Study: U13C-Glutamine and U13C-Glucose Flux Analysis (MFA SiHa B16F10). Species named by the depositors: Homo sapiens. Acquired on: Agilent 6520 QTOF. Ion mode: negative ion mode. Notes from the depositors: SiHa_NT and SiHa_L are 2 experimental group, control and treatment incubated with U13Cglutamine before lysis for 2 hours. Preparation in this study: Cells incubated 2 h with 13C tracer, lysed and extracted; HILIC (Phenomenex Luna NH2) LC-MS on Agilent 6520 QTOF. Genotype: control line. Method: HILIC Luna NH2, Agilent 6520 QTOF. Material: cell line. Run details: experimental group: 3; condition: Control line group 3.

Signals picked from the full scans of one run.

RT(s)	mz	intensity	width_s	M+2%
686	797.031	1.2e3	24	-
686	736.911	1.2e3	22	-
687	257.049	2.2e3	37	-
687	291.008	1.6e3	63	-
687	275.105	1.1e3	24	-
687	982.994	1.1e3	24	-
687	277.122	1.1e3	16	-
687	654.924	1.1e3	12	-
688	715.029	3.3e3	42	-
688	552.032	2.8e3	59	-
688	575.994	2.3e3	70	-
688	874.897	2.1e3	55	-
688	668.996	1.9e3	46	-
688	692.950	1.9e3	49	-
688	412.997	1.6e3	89	-
688	134.047	1.5e3	35	-
688	172.022	1.3e3	51	-
688	898.871	1.1e3	5	-
689	522.941	3.9e3	73	-
689	526.978	2.9e3	65	-
689	710.892	2.8e3	61	-
689	192.070	1.9e3	46	-
689	600.236	1.1e3	47	-
689	505.998	1.1e3	42	-
689	155.056	1.1e3	10	-
689	793.885	1.1e3	8	-
690	493.992	2.6e3	77	-
690	820.990	2.2e3	38	-
690	686.930	2.1e3	9	-
690	235.181	2.1e3	74	-
690	466.177	1.8e3	39	-
690	320.976	1.3e3	7	-
690	610.952	1.3e3	16	-
690	856.960	1.3e3	41	-
690	220.064	1.1e3	44	-
690	528.957	1.1e3	40	-
691	193.054	3.7e3	63	-
691	143.022	3.4e3	87	-
691	471.031	1.3e3	33	-
691	392.288	1.1e3	40	-
692	792.898	2.7e3	47	-
692	224.022	2.4e3	78	-
692	373.010	2.3e3	53	-
692	734.875	1.8e3	67	-
692	778.980	1.6e3	21	-
692	690.969	1.5e3	11	-
692	174.053	1.4e3	28	-
692	548.952	1.4e3	33	-
692	814.881	1.4e3	8	-
692	389.308	1.3e3	37	-
692	770.865	1.3e3	5	-
692	225.094	1.2e3	6	-
692	263.102	1.1e3	9	-
692	463.270	1.1e3	16	-
693	465.175	3.9e3	58	-
693	604.935	2.8e3	35	-
693	626.912	2.2e3	24	-
693	289.065	1.9e3	55	-
693	330.997	1.4e3	14	-
693	798.917	1.3e3	46	-
693	446.966	1.2e3	20	-
693	654.914	1.1e3	14	-
694	411.990	3.3e3	88	-
694	696.984	3.2e3	59	-
694	455.012	1.6e3	56	-
694	494.997	1.5e3	59	-
694	208.070	1.4e3	54	-
694	537.014	1.3e3	35	-
694	339.044	1.1e3	34	-
695	346.018	2.9e3	88	-
695	956.942	1.9e3	19	-
695	289.068	1.4e3	12	-
695	211.073	1.3e3	15	-
695	462.930	1.2e3	10	-
695	615.984	1.2e3	24	-
695	155.051	1.2e3	15	-
695	802.944	1.1e3	27	-
695	582.887	1.1e3	9	-
695	711.886	1.1e3	10	-
695	664.871	1.1e3	42	-
696	406.159	2.6e3	61	-
696	591.009	2.5e3	54	-
696	638.935	1.3e3	38	-
696	202.051	1.3e3	35	-
697	680.954	3.4e3	66	-
697	586.996	2.8e3	61	-
697	642.956	1.3e3	7	-
697	494.300	1.3e3	32	-
697	768.892	1.3e3	28	-
697	272.103	1.1e3	17	-
698	608.976	1.8e3	40	-
698	708.904	1.6e3	12	-
698	291.101	1.3e3	23	-
698	634.923	1.2e3	32	-
698	706.842	1.1e3	10	-
698	736.899	1.1e3	14	-
698	756.860	1.1e3	10	-
699	628.891	2.3e3	61	-
699	716.921	1.6e3	61	-
699	650.885	1.5e3	16	-
699	334.140	1.4e3	25	-
699	533.980	1.2e3	8	-
699	339.048	1.1e3	10	-
700	389.029	1.6e3	59	-
700	174.057	1.4e3	31	-
700	277.118	1.1e3	12	-
701	444.976	3.5e3	73	-
701	478.970	1.7e3	26	-
701	402.987	1.3e3	21	-
701	672.923	1.1e3	26	-
701	793.901	1.1e3	16	-
702	544.921	2.1e3	27	-
702	762.954	2.0e3	64	-
702	774.959	2.0e3	43	-
702	523.950	1.1e3	9	-
703	259.112	1.9e3	23	-
703	510.022	1.5e3	38	-
703	844.962	1.4e3	13	-
703	706.845	1.4e3	20	-
703	211.069	1.3e3	10	-
704	632.939	1.9e3	10	-
704	686.921	1.8e3	29	-
704	638.944	1.3e3	10	-
704	546.903	1.3e3	45	-
704	630.940	1.3e3	6	-
705	598.951	3.6e3	87	-
705	652.877	1.3e3	25	-
705	533.985	1.3e3	52	-
705	810.821	1.2e3	13	-
706	183.006	1.5e3	66	-
706	560.970	1.5e3	21	-
706	556.937	1.4e3	61	-
706	786.872	1.3e3	21	-
706	451.983	1.1e3	20	-
706	634.916	1.1e3	16	-
707	510.021	1.6e3	32	-
707	289.065	1.3e3	6	-
708	225.098	2.2e3	25	-
708	732.879	1.7e3	39	-
708	982.998	1.1e3	15	-
709	806.985	2.0e3	116	-
709	650.884	1.6e3	37	-
709	708.891	1.6e3	22	-
709	705.987	1.5e3	21	-
709	778.965	1.3e3	8	-
709	336.963	1.2e3	7	-
710	320.975	1.4e3	14	-
710	443.129	1.2e3	9	-
710	334.140	1.2e3	24	-
710	431.029	1.2e3	15	-
710	704.863	1.1e3	7	-
711	604.939	2.7e3	11	-
711	349.028	1.2e3	21	-
711	615.985	1.1e3	36	-
711	770.851	1.1e3	12	-
712	544.929	2.0e3	11	-
712	573.052	1.1e3	25	-
712	796.950	1.1e3	12	-
713	820.992	1.7e3	10	-
713	568.888	1.6e3	19	-
713	171.009	1.3e3	22	-
713	798.912	1.1e3	25	-
714	327.046	3.7e3	23	-
714	409.049	2.5e3	22	-
714	466.954	1.4e3	93	-
714	548.949	1.3e3	19	-
714	705.974	1.2e3	12	-
714	267.024	1.1e3	15	-
715	550.940	1.9e3	7	-
715	528.951	1.4e3	22	-
715	816.862	1.2e3	23	-
715	728.825	1.2e3	17	-
715	610.955	1.1e3	8	-
715	622.875	1.1e3	11	-
715	420.972	1.1e3	5	-
715	302.952	1.1e3	14	-
716	491.050	1.7e3	26	-
716	251.065	1.3e3	15	-
716	560.968	1.3e3	13	-
717	704.875	1.3e3	6	-
717	466.179	1.1e3	20	-
717	770.859	1.1e3	14	-
719	320.971	1.5e3	22	-
720	638.937	1.4e3	42	-
720	443.131	1.2e3	7	-
720	442.133	1.1e3	18	-
721	792.891	2.1e3	19	-
721	232.961	1.6e3	33	-
722	704.869	1.2e3	13	-
723	451.161	1.4e3	73	-
723	265.150	1.2e3	7	-
724	120.036	1.2e3	16	-
724	533.978	1.1e3	7	-
725	982.994	1.1e3	10	-
726	550.940	1.6e3	26	-
726	468.942	1.5e3	35	-
726	143.107	1.1e3	82	-
727	257.048	2.1e3	33	-
727	396.970	1.7e3	28	-
727	392.940	1.5e3	26	-
727	418.911	1.4e3	10	-
727	622.887	1.4e3	18	-
727	170.056	1.4e3	23	-
727	339.046	1.1e3	62	-
728	314.963	1.4e3	36	-
728	330.995	1.3e3	29	-
728	501.114	1.1e3	26	-
730	446.957	1.4e3	41	-
730	336.962	1.3e3	18	-
731	337.110	2.0e3	46	-
731	310.935	1.6e3	11	-
731	568.882	1.4e3	15	-
731	468.937	1.4e3	9	-
731	384.952	1.3e3	79	-
732	544.915	1.7e3	7	-
732	710.880	1.7e3	11	-
733	462.924	1.6e3	21	-
733	443.121	1.3e3	22	-
734	443.127	1.7e3	11	-
734	178.059	1.4e3	8	-
734	451.983	1.1e3	33	-
735	221.052	2.4e3	29	-
735	183.005	1.6e3	76	-
735	652.861	1.4e3	6	-
735	622.874	1.1e3	9	-
736	99.006	2.6e3	107	-
737	419.111	1.5e3	33	-
737	556.940	1.5e3	29	-
737	369.980	1.1e3	14	-
737	525.077	1.1e3	29	-
738	131.082	3.5e3	51	-
738	285.097	1.9e3	6	-
738	359.095	1.6e3	21	-
738	546.889	1.2e3	20	-
739	258.986	3.4e3	150	-
739	956.973	1.5e3	131	-
739	570.865	1.2e3	11	-
739	983.002	1.1e3	54	-
740	329.986	2.4e3	100	-
740	308.099	2.2e3	21	-
740	178.984	1.2e3	8	-
741	734.860	1.1e3	6	-
742	146.028	2.1e3	28	-
742	201.070	2.0e3	21	-
742	522.928	1.6e3	11	-
743	458.907	1.7e3	31	-
743	211.078	1.7e3	36	-
743	680.953	1.2e3	9	-
744	238.959	1.6e3	25	-
744	174.106	1.2e3	31	-
745	352.861	1.2e3	8	-
746	235.181	1.2e3	19	-
746	320.964	1.2e3	26	-
746	510.841	1.1e3	12	-
747	474.939	2.3e3	52	-
747	222.931	1.3e3	13	-
747	486.879	1.2e3	15	-
748	227.201	1.1e3	101	-
749	392.937	3.0e3	57	-
749	336.962	1.5e3	14	-
750	464.904	1.2e3	4	-
751	238.957	1.8e3	65	-
751	247.984	1.7e3	93	-
751	540.908	1.2e3	22	-
752	304.937	1.6e3	8	-
753	380.929	1.3e3	37	-
754	195.080	3.7e3	20	-
754	289.064	1.7e3	55	-
754	292.069	1.2e3	18	-
754	288.968	1.1e3	33	-
756	288.061	2.0e3	13	-
756	594.795	1.4e3	31	-
756	180.953	1.3e3	26	-
756	506.838	1.3e3	19	-
756	556.801	1.2e3	25	-
757	306.029	1.3e3	11	-
757	462.912	1.1e3	9	-
758	705.990	1.7e3	65	-
758	208.070	1.4e3	72	-
758	464.896	1.2e3	9	-
758	418.910	1.2e3	15	-
758	458.901	1.2e3	36	-
758	598.952	1.1e3	18	-
759	276.942	3.9e3	168	-
759	336.903	1.2e3	11	-
759	221.056	1.1e3	19	-
760	273.038	2.8e3	19	-
760	257.046	2.1e3	60	-
760	302.949	1.9e3	69	-
761	329.987	1.5e3	19	-
761	277.092	1.3e3	10	-
762	376.905	2.2e3	67	-
762	178.982	1.6e3	94	-
763	304.934	1.6e3	91	-
764	423.002	1.5e3	9	-
764	628.874	1.1e3	10	-
768	94.981	2.7e3	98	-
768	180.954	1.8e3	54	-
769	267.073	1.9e3	15	-
770	336.908	1.4e3	18	-
771	164.975	2.7e3	35	-
771	336.958	1.5e3	39	-
771	233.048	1.1e3	25	-
772	440.873	1.9e3	15	-
772	540.828	1.5e3	13	-
772	358.888	1.3e3	33	-
773	380.928	1.5e3	33	-
774	416.894	1.2e3	39	-
774	280.906	1.1e3	12	-
776	440.938	1.5e3	6	-
776	546.834	1.3e3	16	-
777	177.984	2.2e3	84	-
777	222.928	1.9e3	20	-
778	340.989	1.7e3	22	-
778	562.805	1.3e3	47	-
778	556.795	1.2e3	38	-
779	195.083	2.4e3	33	-
780	328.892	1.7e3	48	-
781	512.832	1.5e3	57	-
781	416.883	1.1e3	22	-
781	221.054	1.1e3	46	-
781	262.930	1.1e3	5	-
782	594.784	1.6e3	32	-
782	705.995	1.4e3	19	-
782	158.948	1.3e3	17	-
783	322.887	1.2e3	36	-
783	465.171	1.1e3	11	-
784	218.977	1.1e3	44	-
785	244.907	1.1e3	50	-
786	355.041	1.7e3	20	-
786	930.688	1.2e3	53	-
787	456.837	1.5e3	52	-
787	216.920	1.4e3	15	-
787	178.980	1.3e3	8	-
787	304.928	1.2e3	18	-
787	450.831	1.2e3	22	-
787	415.061	1.1e3	15	-
788	368.886	1.6e3	31	-
788	336.904	1.5e3	30	-
789	612.796	2.2e3	56	-
789	174.956	2.2e3	102	-
789	193.055	1.5e3	58	-
789	428.850	1.4e3	43	-
790	534.813	1.8e3	56	-
790	350.870	1.4e3	95	-
790	246.899	1.3e3	52	-
790	344.869	1.2e3	48	-
790	253.020	1.1e3	20	-
791	222.927	2.0e3	68	-
791	352.861	1.7e3	44	-
791	152.936	1.1e3	31	-
791	200.961	1.0e3	33	-
792	824.723	1.9e3	49	-
792	180.953	1.8e3	22	-
792	286.899	1.1e3	30	-
793	540.822	1.4e3	27	-
793	257.044	1.4e3	24	-
794	440.864	2.7e3	40	-
794	434.855	2.4e3	47	-
796	506.831	2.3e3	55	-
798	164.969	3.0e3	49	-
799	331.267	1.3e3	77	-
800	155.947	1.8e3	50	-
801	158.950	1.7e3	99	-
801	406.156	1.2e3	23	-
801	255.021	1.1e3	11	-
802	162.962	1.7e3	35	-
802	705.990	1.5e3	23	-
802	259.128	1.5e3	19	-
802	275.105	1.2e3	33	-
803	135.039	1.9e3	18	-
803	157.020	1.2e3	15	-
803	156.017	1.1e3	13	-
804	289.065	1.6e3	44	-
805	154.012	2.7e3	19	-
805	134.037	1.8e3	17	-
805	259.978	1.1e3	28	-
806	274.998	1.5e3	8	-
806	133.035	1.3e3	8	-
806	208.065	1.2e3	11	-
806	155.011	1.2e3	8	-
807	210.026	2.1e3	20	-
807	247.041	1.9e3	14	-
807	263.070	1.7e3	11	-
807	285.998	1.5e3	17	-
807	421.955	1.5e3	19	-
807	204.914	1.3e3	43	-
808	275.999	3.5e3	20	-
808	169.031	2.9e3	19	-
808	419.948	2.9e3	19	-
808	277.001	2.0e3	23	-
808	252.038	1.3e3	17	-
808	278.005	1.3e3	20	-
808	316.995	1.1e3	22	-
808	212.033	1.1e3	13	-
808	382.965	1.1e3	10	-
809	313.985	3.4e3	22	-
809	130.042	2.4e3	18	-
809	345.020	1.4e3	9	-
809	361.050	1.3e3	14	-
